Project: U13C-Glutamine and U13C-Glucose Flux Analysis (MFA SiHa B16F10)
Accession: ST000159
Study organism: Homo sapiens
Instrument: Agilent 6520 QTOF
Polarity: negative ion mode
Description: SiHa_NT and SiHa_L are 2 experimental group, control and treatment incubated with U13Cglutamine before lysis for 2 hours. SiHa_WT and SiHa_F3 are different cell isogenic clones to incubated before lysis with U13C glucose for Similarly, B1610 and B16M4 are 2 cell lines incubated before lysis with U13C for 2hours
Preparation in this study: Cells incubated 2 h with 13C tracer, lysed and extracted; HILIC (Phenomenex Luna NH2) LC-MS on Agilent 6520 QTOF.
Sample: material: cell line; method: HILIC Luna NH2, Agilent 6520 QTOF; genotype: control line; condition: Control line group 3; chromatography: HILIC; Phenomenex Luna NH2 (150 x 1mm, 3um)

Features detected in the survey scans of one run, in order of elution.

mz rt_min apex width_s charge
195.033 28.03 2.3e3 132 -
304.169 28.03 1.3e3 45 -
196.995 28.03 1.2e3 25 -
265.003 28.04 1.6e3 103 -
293.172 28.04 1.4e3 11 -
345.012 28.04 1.2e3 24 -
481.173 28.06 1.3e3 19 -
577.820 28.06 1.3e3 120 -
264.007 28.08 2.2e3 165 -
579.816 28.08 1.6e3 83 -
514.950 28.08 1.4e3 20 -
444.968 28.08 1.1e3 32 -
277.119 28.08 9.7e2 8 -
257.925 28.09 2.3e3 125 -
120.035 28.09 1.0e3 13 -
413.875 28.11 2.0e3 14 -
455.835 28.11 1.8e3 101 -
364.890 28.11 1.6e3 114 -
120.038 28.11 9.8e2 11 -
515.155 28.13 1.9e3 8 -
205.160 28.14 1.3e3 23 -
516.154 28.14 1.3e3 21 -
494.953 28.14 1.2e3 53 -
459.307 28.14 1.1e3 19 -
580.813 28.14 1.0e3 106 -
210.927 28.16 3.3e3 32 -
176.925 28.16 1.2e3 15 -
499.848 28.16 1.0e3 16 -
390.248 28.16 9.8e2 6 -
458.830 28.18 2.4e3 128 -
515.151 28.18 1.9e3 29 -
788.543 28.18 1.3e3 85 -
656.790 28.18 1.1e3 33 -
489.292 28.18 9.8e2 40 -
253.021 28.19 2.6e3 47 -
333.269 28.19 1.9e3 28 -
339.897 28.19 1.8e3 98 -
519.849 28.19 1.5e3 103 -
444.963 28.19 1.0e3 12 -
457.831 28.21 2.9e3 121 -
